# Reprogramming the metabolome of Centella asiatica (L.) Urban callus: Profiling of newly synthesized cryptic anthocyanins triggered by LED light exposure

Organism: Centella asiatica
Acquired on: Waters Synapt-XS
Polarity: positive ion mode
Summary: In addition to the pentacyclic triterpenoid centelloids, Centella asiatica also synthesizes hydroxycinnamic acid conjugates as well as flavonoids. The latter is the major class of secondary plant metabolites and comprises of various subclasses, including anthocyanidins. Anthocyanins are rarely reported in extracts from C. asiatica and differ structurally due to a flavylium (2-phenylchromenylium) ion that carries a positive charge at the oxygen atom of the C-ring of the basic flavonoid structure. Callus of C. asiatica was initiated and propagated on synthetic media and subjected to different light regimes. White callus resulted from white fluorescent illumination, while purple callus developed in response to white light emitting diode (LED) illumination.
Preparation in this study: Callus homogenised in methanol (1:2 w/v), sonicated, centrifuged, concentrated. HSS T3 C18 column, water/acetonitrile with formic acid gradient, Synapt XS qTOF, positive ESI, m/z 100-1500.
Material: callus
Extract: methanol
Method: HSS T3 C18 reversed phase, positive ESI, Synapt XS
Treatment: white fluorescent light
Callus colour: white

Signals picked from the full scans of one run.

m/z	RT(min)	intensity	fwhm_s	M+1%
634.238	10.23	1.6e3	5	-
441.147	10.24	8.2e2	3	-
195.084	10.24	7.3e3	3	8
423.134	10.24	1.7e3	3	22
599.199	10.24	1.4e3	3	37
181.067	10.24	1.2e3	3	-
437.152	10.24	1.1e3	3	25
639.194	10.24	9.3e2	3	-
1233.417	10.25	6.7e3	3	65
163.056	10.25	2.0e3	3	-
617.211	10.25	6.5e3	3	26
177.072	10.25	6.4e3	3	-
249.136	10.27	2.3e3	3	17
527.227	10.32	8.8e2	2	28
585.182	10.36	1.7e3	3	28
602.209	10.36	1.2e3	3	30
357.131	10.37	8.8e2	3	23
405.121	10.38	8.2e3	3	20
545.217	10.45	8.3e2	3	28
466.185	10.48	1.2e3	3	19
460.226	10.49	3.0e3	3	21
465.181	10.49	6.2e3	3	-
497.162	10.50	8.2e2	2	-
430.213	10.50	1.2e4	2	17
435.169	10.50	1.2e4	3	20
377.160	10.50	1.9e3	2	23
395.173	10.50	1.4e3	2	17
290.115	10.50	8.1e2	3	-
446.318	10.52	1.3e3	3	21
387.145	10.60	2.7e3	3	21
177.072	10.64	1.3e3	5	12
437.151	10.64	5.8e3	3	19
613.215	10.64	2.0e3	3	31
631.227	10.64	3.3e3	3	33
419.211	10.64	1.4e3	3	27
587.231	10.67	8.9e2	2	27
527.207	10.67	3.6e3	2	28
541.279	10.67	1.1e3	3	-
545.220	10.68	4.5e3	3	24
446.318	10.74	2.4e3	2	25
468.303	10.74	1.0e3	2	-
485.248	10.77	1.5e3	3	-
480.291	10.77	1.4e3	2	-
325.259	10.80	1.6e3	2	24
177.072	10.84	2.2e3	3	11
195.084	10.84	1.7e3	2	-
631.229	10.84	1.3e3	3	-
648.256	10.85	8.1e2	3	-
388.224	10.92	1.2e3	2	30
865.413	10.96	1.1e3	3	-
249.137	10.99	1.0e3	5	-
419.211	11.00	1.6e3	3	36
835.398	11.01	1.4e3	3	52
615.323	11.05	1.4e3	3	-
667.430	11.06	8.5e2	7	41
264.258	11.31	9.4e2	2	22
526.311	11.62	2.6e3	2	33
226.202	11.69	1.3e3	2	-
244.214	11.69	1.2e3	3	-
425.220	11.72	1.4e4	2	16
441.195	11.72	8.9e2	3	-
420.264	11.72	9.8e3	2	16
469.280	11.76	1.1e3	2	24
228.218	12.53	1.1e3	4	-
242.307	12.60	1.0e4	3	16
343.329	12.66	2.5e3	2	21
279.120	12.67	2.1e3	12	-
199.200	12.68	8.4e2	3	-
158.169	12.68	9.7e3	2	12
316.315	12.82	1.7e3	3	24
225.219	12.86	9.8e2	3	19
583.312	13.05	8.4e2	2	35
304.329	13.39	8.4e3	2	19
398.280	13.52	1.5e3	2	24
376.295	13.52	1.5e3	2	27
371.363	13.64	9.4e2	3	28
699.426	13.71	1.0e3	2	33
699.419	13.72	8.8e2	3	38
402.397	13.90	1.1e3	3	-
332.363	13.96	3.1e3	2	32
354.303	14.10	1.3e3	2	20
398.327	14.16	2.1e3	2	-
376.341	14.16	1.2e3	2	23
701.440	14.17	3.7e3	2	32
355.317	14.17	1.1e3	2	21
420.372	14.18	9.8e2	2	-
442.356	14.18	1.6e3	2	23
464.401	14.21	8.5e2	2	-
326.409	14.22	3.5e3	2	22
701.440	14.34	1.3e3	2	41
241.251	14.35	9.1e2	2	-
200.220	14.35	1.9e3	2	13
520.390	14.37	3.4e3	3	24
354.319	14.43	9.6e2	87	-
359.274	14.44	8.2e2	9	25
520.391	14.54	2.8e3	3	35
398.263	14.58	1.7e3	2	-
204.158	14.77	1.3e3	2	-
235.192	14.82	8.9e2	2	23
539.371	14.87	9.1e2	2	35
